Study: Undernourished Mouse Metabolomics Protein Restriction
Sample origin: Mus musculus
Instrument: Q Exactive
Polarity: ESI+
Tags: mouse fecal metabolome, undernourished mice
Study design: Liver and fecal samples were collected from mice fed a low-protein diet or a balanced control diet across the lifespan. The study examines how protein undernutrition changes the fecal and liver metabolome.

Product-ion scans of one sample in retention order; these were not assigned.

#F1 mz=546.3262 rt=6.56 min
52.0483	4
57.0834	5
67.0562	6
79.0566	7
81.0724	15
85.9809	4
93.0726	10
95.0883	16
105.0733	11
107.0889	11
109.1046	16
119.0891	14
121.1047	8
131.0893	8
133.1057	10
137.1366	5
145.1055	12
157.1067	9
159.1216	17
161.1366	8
171.1220	6
213.1692	10
215.1853	6
241.1653	6
253.2035	6
276.3398	5
395.3061	71
413.3168	100
466.3689	30
473.4380	6

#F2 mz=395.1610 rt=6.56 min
57.0718	24
58.0752	8
81.0723	2
91.0570	2
107.0524	61
125.0746	3
126.0591	2
147.0483	3
149.0640	3
153.0594	11
177.0599	14
183.0708	8
195.0712	27
207.0724	2
209.1343	3
210.1376	5
219.1395	3
276.1870	5
289.1160	13
293.2137	3
294.1979	3
301.1160	29
303.1989	9
304.2046	2
376.2735	3
377.2737	100
378.2270	2
378.2762	42

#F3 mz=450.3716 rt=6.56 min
55.0562	11
67.0564	5
69.0720	6
74.0986	14
79.0565	6
81.0724	20
91.0570	8
93.0725	10
95.0885	15
97.1042	9
105.0731	20
107.0887	14
109.1044	11
119.0890	18
131.0897	14
133.0693	8
133.1054	13
134.0721	8
135.1211	7
143.0901	5
145.1058	20
147.1214	7
159.1219	16
163.1543	5
171.1229	7
175.1167	6
185.1379	6
199.1539	7
213.1700	10
227.1853	9
241.2036	6
255.2193	6
271.8098	5
379.3109	6
397.3218	100
415.3327	63

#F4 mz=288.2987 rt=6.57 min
55.0561	13
57.0717	7
60.0464	100
67.0563	14
69.0720	13
81.0722	17
83.0879	13
85.1033	5
88.0805	4
95.0882	29
97.1042	12
109.1046	7
210.8369	5
240.2758	12
252.2761	8
255.0101	5
270.2869	91
288.2981	56

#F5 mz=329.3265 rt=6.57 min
57.0719	10
69.0718	3
71.0878	6
81.0725	2
85.1040	3
95.0885	5
98.9872	21
109.1044	3
123.1207	3
174.9966	2
268.2712	100
329.3260	23

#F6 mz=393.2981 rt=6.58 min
57.0718	21
107.0526	4
125.0743	2
149.0276	3
167.0386	4
179.0392	18
197.0507	4
209.1349	6
275.1837	4
287.0997	8
292.2097	4
293.1947	4
299.1006	12
302.1956	8
376.2702	100

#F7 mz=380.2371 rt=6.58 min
55.0560	3
69.0357	4
69.0719	18
75.0286	69
81.0723	8
92.0557	21
95.0884	9
107.0886	4
111.1199	9
123.0842	12
139.1163	7
151.0799	100
153.8320	4
177.0962	3
191.1124	40
194.1595	4
203.1124	5
205.1290	5
230.1640	49
233.1222	3
242.1651	9
271.1772	11
289.1865	5
322.8235	4
348.8815	3
380.2377	26

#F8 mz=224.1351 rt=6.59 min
53.0404	2
56.9441	4
58.0671	15
60.0828	8
72.9392	4
73.0671	1
77.0408	3
79.0566	22
91.0569	18
93.0727	67
95.0519	5
96.9408	2
97.9716	4
103.0573	2
105.0479	4
113.9671	19
114.9512	2
119.0527	9
121.0685	22
131.9782	5
140.0384	1
141.9627	11
155.9792	4
156.9868	2
159.9740	11
165.0596	41
177.9615	3
200.9782	4
224.1347	100

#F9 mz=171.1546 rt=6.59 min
55.0562	18
55.0817	3
72.0466	92
83.0879	27
89.0736	84
100.1151	3
108.8541	3
171.1543	100

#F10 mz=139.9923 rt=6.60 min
57.9368	29
57.9392	5
58.0671	26
69.0718	9
70.0674	9
78.0830	5
83.0630	11
116.9755	100

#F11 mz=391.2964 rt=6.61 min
67.0564	12
79.0565	10
81.0723	15
83.0881	8
91.0569	9
93.0729	15
95.0884	21
105.0732	16
107.0887	16
109.1046	14
119.0890	13
121.1048	11
131.0896	11
133.1054	9
143.0898	8
145.1056	75
147.1216	14
149.1373	21
159.1216	18
161.1375	9
171.1223	7
173.1376	8
187.1524	6
199.1539	16
201.1697	15
213.1690	15
215.1852	15
227.1861	10
297.0842	20
309.2671	100
319.2506	8
327.2781	8
337.2624	24
355.2728	73
373.2846	60
391.2972	6

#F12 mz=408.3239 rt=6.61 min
55.0561	7
67.0563	14
79.0563	9
81.0724	13
83.0880	7
93.0726	16
95.0883	18
105.0728	14
107.0887	20
109.1046	25
119.0891	12
121.1046	13
133.1052	16
135.1210	8
145.1056	58
147.1213	15
149.1371	20
157.1058	8
159.1213	14
161.1374	8
171.1221	7
173.1373	7
185.1383	8
187.1532	6
197.1383	6
199.1545	11
201.1696	12
213.1704	8
215.1858	10
227.1850	7
245.1607	9
309.2665	57
337.2610	17
355.2733	99
373.2837	100
391.2944	34

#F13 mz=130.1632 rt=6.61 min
57.0718	8
74.0260	9
74.0986	10
78.0010	10
84.0834	4
87.0066	27
88.1147	44
96.0122	2
113.9672	9
130.1630	100

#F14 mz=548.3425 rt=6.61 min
55.0561	6
67.0564	7
69.0722	5
81.0723	16
83.0878	6
93.0729	8
95.0885	16
97.1043	8
105.0732	17
107.0887	11
109.1044	8
119.0892	13
121.1042	6
123.1206	4
131.0892	10
133.1053	13
135.1214	6
143.0895	7
145.1058	17
147.1213	10
149.1359	4
157.1064	7
159.1218	11
171.1224	7
173.1377	9
187.1543	4
199.1541	6
213.1701	10
227.1863	9
241.2023	8
255.2180	6
289.2217	4
305.0695	4
337.7943	4
397.3215	100
415.3331	92

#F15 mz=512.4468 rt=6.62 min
58.0788	5
62.9410	4
81.0723	13
91.9315	5
95.0881	10
104.9349	5
109.1045	10
135.0847	54
161.1010	21
163.8861	5
175.1171	100
189.1329	28
212.2084	6
232.0402	5
287.1841	5
395.3423	6
413.3531	49

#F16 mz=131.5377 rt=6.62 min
69.0720	7
79.0016	7
86.0990	100
88.0069	69
97.0125	41
106.0178	2
115.9675	14
116.9754	5

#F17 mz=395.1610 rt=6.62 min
107.0524	100
117.8911	3
147.0491	4
153.0594	21
176.2031	4
177.0602	18
183.0707	11
195.0709	27
271.1296	4
272.1328	6
289.1150	14
301.1159	47

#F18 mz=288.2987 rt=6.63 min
55.0562	14
57.0720	5
60.0464	100
67.0564	16
69.0722	12
70.0673	4
70.9154	2
71.0877	2
75.8745	2
81.0724	20
83.0881	12
88.9846	2
95.0883	20
97.1044	6
109.1045	10
111.1200	4
123.1208	3
223.2149	2
240.2758	16
252.2762	7
270.2870	76
284.8995	2
288.2982	47

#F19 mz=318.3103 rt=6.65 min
54.0674	2
56.0514	6
57.0719	3
60.0464	100
67.0563	5
69.0719	6
81.0722	6
95.0886	5
99.0475	2
129.9692	3
282.2870	16
300.2988	17
318.3096	59

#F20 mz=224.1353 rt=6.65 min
53.0405	3
56.9441	3
58.0671	14
60.0829	8
71.0149	1
72.9393	4
77.0407	2
79.0566	20
90.9506	2
91.0569	16
93.0727	65
95.0520	5
97.9717	4
103.0576	2
105.0476	3
113.9672	20
119.0529	7
121.0684	25
131.9783	3
136.9109	1
141.9630	11
155.9794	6
159.9522	2
159.9739	12
165.0597	38
177.9615	2
200.9787	5
224.1349	100

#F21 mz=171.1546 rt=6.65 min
51.0303	2
55.0140	2
55.0562	18
59.9625	2
72.0466	93
79.0562	3
83.0881	29
89.0737	83
171.1544	100

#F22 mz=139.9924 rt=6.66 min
57.9368	30
58.0671	28
83.0628	8
98.9641	5
109.0596	6
116.9756	100

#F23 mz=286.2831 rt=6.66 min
55.0561	5
56.0515	11
57.0718	10
60.0465	13
67.0563	4
69.0719	7
70.0674	4
71.0876	4
81.0723	7
83.0876	5
86.0626	5
95.0884	8
109.1049	4
130.8398	2
132.0762	2
240.2753	7
256.2708	21
268.2714	17
286.2827	100

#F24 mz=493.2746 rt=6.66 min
55.0560	7
64.0590	4
67.0564	12
67.9173	5
69.0720	11
71.0149	42
81.0722	22
91.0569	8
93.0728	6
95.0156	5
95.0884	28
98.9873	31
107.0886	8
108.0147	7
109.1047	12
121.1047	7
123.1205	13
126.0259	48
135.0860	5
135.1211	6
136.0106	13
137.1368	8
155.0152	23
166.0434	6
173.0271	6
178.0224	100
197.1623	6
206.0177	48
220.0335	10
224.0289	39
248.0299	50

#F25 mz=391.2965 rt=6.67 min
67.0563	12
79.0565	17
81.0723	22
83.0878	7
86.9965	6
91.0572	16
93.0728	15
95.0885	20
105.0730	30
107.0889	22
109.1044	9
119.0892	28
121.1051	14
131.0891	7
133.1055	18
145.1055	78
147.1214	19
149.1371	27
159.1217	21
161.1373	17
171.1218	7
173.1386	7
183.1227	6
185.1382	12
187.1545	7
197.1384	10
199.1548	17
213.1683	14
215.1864	19
258.0569	6
309.2672	100
327.2787	16
337.2624	29
345.7802	7
355.2734	86
373.2839	67

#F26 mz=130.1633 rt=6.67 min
56.0673	1
57.0719	9
74.0258	7
74.0986	10
77.0031	1
78.0011	7
84.0832	2
86.0089	2
87.0066	28
88.1148	46
103.9625	1
113.9675	8
130.1631	100

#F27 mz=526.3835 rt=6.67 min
55.0563	5
57.0720	6
67.0563	9
69.0721	21
71.0876	4
79.0565	5
81.0724	24
83.0881	7
93.0726	12
95.0884	16
98.9874	6
105.0731	8
107.0889	11
109.1049	17
119.0891	6
121.1048	10
123.1201	7
131.0900	5
133.1054	5
135.1208	8
142.0307	100
145.1055	6
147.1213	9
149.1007	53
149.1374	6
159.1217	6
161.1375	11
173.1379	6
175.1170	8
189.1333	39
203.1494	9
255.2187	4
283.2502	4
341.3148	9
367.3456	14
427.3699	12

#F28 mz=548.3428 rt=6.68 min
55.0560	7
67.0563	12
69.0719	6
81.0723	17
83.0880	7
91.0570	8
93.0729	7
95.0883	29
97.1041	7
105.0729	16
107.0888	18
109.1045	11
119.0890	15
121.1049	19
123.1198	7
131.0896	12
133.1053	16
135.1212	8
145.1057	21
147.1212	10
159.1217	19
199.1543	9
209.0498	8
213.0994	7
213.1715	10
336.2371	7
397.3215	74
410.1090	7
415.3331	100
480.8719	7

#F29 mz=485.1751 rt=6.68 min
53.0404	2
57.0717	4
63.0476	2
79.0568	3
81.0360	11
91.0569	3
93.0729	3
95.0521	6
95.0885	2
107.0525	67
109.0318	40
121.0684	17
141.0229	4
147.0483	6
149.0282	4
153.0228	8
154.1090	2
165.0233	65
177.0237	88
183.0345	16
191.0396	2
195.0347	74
201.0606	4
253.0575	15
271.0679	18
273.0834	13
285.0847	22
289.0799	5
297.0848	44
313.2831	6
365.1116	2
373.1184	3
379.1284	51
391.1290	100
467.3318	2
485.1759	4

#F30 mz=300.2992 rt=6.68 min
55.0562	10
56.0515	13
57.0719	6
58.0307	2
60.0463	2
67.0564	8
69.0720	11
71.0876	4
79.0566	4
81.0725	8
82.0676	4
83.0879	7
93.0727	4
95.0882	6
97.1041	3
109.1046	4
121.1049	2
135.1205	2
252.2763	11
264.2771	6
282.2876	100

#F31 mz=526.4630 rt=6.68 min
55.0562	5
57.0719	5
67.0564	7
69.0720	16
71.0878	5
81.0723	19
83.0879	4
88.0419	6
91.0569	4
93.0729	6
95.0885	18
105.0730	8
107.0887	10
109.1047	14
111.1203	5
119.0894	5
121.1047	8
123.1204	4
131.0892	4
133.1054	7
135.1213	6
142.0308	100
145.1053	5
147.1213	11
149.1007	50
149.1376	5
159.1221	7
161.1374	9
175.1169	5
189.1334	40
203.1492	4
283.2511	5
341.3147	6
367.3470	15
409.3581	7
427.3692	13

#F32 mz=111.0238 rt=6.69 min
57.9367	3
69.0467	3
70.0672	7
79.0014	9
83.0625	3
84.9488	3
88.0069	100
97.0126	47
106.0590	3
107.0526	2

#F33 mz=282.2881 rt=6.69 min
55.0563	9
56.0514	14
57.0718	8
67.0564	8
69.0722	10
81.0722	10
82.8733	6
92.0034	6
93.0730	7
95.0884	8
252.2766	8
264.2757	10
282.2877	100

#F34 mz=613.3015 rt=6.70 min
55.0561	5
67.0563	6
81.0725	8
85.0674	5
93.0727	8
95.0883	6
105.0730	11
107.0888	10
109.1046	5
119.0893	7
121.1052	5
126.0258	59
131.0894	7
133.1051	5
143.0900	5
145.1054	11
147.1211	5
157.1062	10
159.1218	11
171.1217	11
183.1223	7
185.1380	9
199.1539	10
208.0704	15
209.1385	21
211.1546	7
213.1700	11
225.1701	5
227.1503	15
227.1864	7
319.2517	16
337.2627	33
462.2807	100
480.2919	62
498.3024	36
516.3137	14

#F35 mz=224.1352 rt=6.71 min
53.0404	2
56.9442	4
58.0671	12
60.0828	7
72.9393	4
73.0671	2
77.0408	2
79.0566	24
91.0570	19
93.0727	71
95.0521	4
97.9717	5
103.0574	2
105.0481	3
113.9672	20
114.9515	2
119.0526	7
121.0685	19
131.9783	4
137.9680	1
141.9631	13
155.9794	5
156.9874	2
159.9740	13
165.0597	43
177.9613	2
200.9789	5
224.1349	100

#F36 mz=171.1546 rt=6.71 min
55.0562	18
72.0466	98
83.0881	26
89.0736	92
100.1391	3
111.0836	4
171.1542	100

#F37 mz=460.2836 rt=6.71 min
69.0356	4
91.0571	4
107.0888	13
119.0892	100
129.0585	2
135.0846	19
281.1465	3
415.2237	8

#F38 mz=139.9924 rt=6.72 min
57.9368	33
58.0670	25
70.0674	5
83.0628	8
116.1370	5
116.9755	100
139.9923	5

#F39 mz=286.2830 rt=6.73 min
55.0561	10
56.0515	14
57.0718	16
60.0464	15
67.0563	4
67.9076	2
69.0720	6
70.0672	3
71.0877	6
72.0467	2
81.0724	5
82.0677	2
83.0517	2
83.0880	6
86.0624	3
95.0884	6
97.1040	2
109.1050	3
240.2752	8
256.2709	23
260.1463	3
268.2711	17
286.2826	100

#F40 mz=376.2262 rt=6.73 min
55.0562	16
67.0564	18
69.0720	14
79.0566	8
81.0724	35
83.0879	7
93.0729	7
95.0881	26
107.0886	7
109.1043	16
121.1053	8
123.1207	9
126.0259	41
135.1212	7
223.2124	7
251.2078	100
376.2262	35
